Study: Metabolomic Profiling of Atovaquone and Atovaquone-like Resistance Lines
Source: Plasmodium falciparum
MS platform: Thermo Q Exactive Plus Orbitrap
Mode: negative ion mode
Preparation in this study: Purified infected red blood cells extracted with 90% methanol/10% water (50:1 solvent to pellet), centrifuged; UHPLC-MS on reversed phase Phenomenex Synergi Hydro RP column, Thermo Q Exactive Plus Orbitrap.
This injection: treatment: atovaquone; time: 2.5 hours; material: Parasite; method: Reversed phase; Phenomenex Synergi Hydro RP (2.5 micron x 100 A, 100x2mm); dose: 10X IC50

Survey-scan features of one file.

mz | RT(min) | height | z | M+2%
100.040 | 9.37 | 1.9e5 | - | -
130.087 | 9.37 | 1.3e5 | 1 | -
204.124 | 9.42 | 2.9e5 | - | -
469.064 | 9.43 | 1.5e5 | 1 | -
364.119 | 9.43 | 1.2e5 | - | -
134.895 | 9.44 | 1.0e5 | - | -
121.031 | 9.45 | 1.1e5 | - | -
113.022 | 9.47 | 3.1e5 | - | -
99.006 | 9.47 | 2.6e5 | - | -
229.069 | 9.47 | 1.3e5 | - | -
186.047 | 9.47 | 1.0e5 | - | -
143.032 | 9.47 | 1.0e5 | - | -
196.092 | 9.48 | 2.3e5 | 1 | -
194.095 | 9.49 | 6.6e5 | - | -
155.071 | 9.49 | 1.8e5 | - | -
178.973 | 9.50 | 6.8e5 | - | -
204.124 | 9.50 | 3.6e5 | 1 | -
100.934 | 9.50 | 3.3e5 | - | -
174.993 | 9.50 | 2.6e5 | 1 | -
116.972 | 9.50 | 2.4e5 | - | -
267.046 | 9.50 | 1.6e5 | - | -
160.999 | 9.50 | 1.6e5 | - | -
157.048 | 9.50 | 1.3e5 | - | -
254.959 | 9.50 | 1.3e5 | - | -
171.028 | 9.51 | 4.4e5 | 1 | -
181.010 | 9.51 | 3.7e5 | 1 | 9
143.991 | 9.51 | 3.0e5 | - | -
156.991 | 9.51 | 2.6e5 | - | -
209.005 | 9.51 | 2.6e5 | 1 | -
145.087 | 9.51 | 1.7e5 | - | -
188.018 | 9.51 | 1.4e5 | - | -
146.966 | 9.51 | 1.3e5 | - | -
155.033 | 9.51 | 1.0e5 | - | -
260.976 | 9.51 | 1.0e5 | - | -
154.928 | 9.51 | 9.8e4 | - | -
229.012 | 9.52 | 1.9e5 | - | -
320.092 | 9.56 | 2.6e5 | 1 | -
204.124 | 9.62 | 1.8e5 | - | -
306.050 | 9.65 | 1.4e5 | 1 | -
204.124 | 9.66 | 1.9e5 | - | -
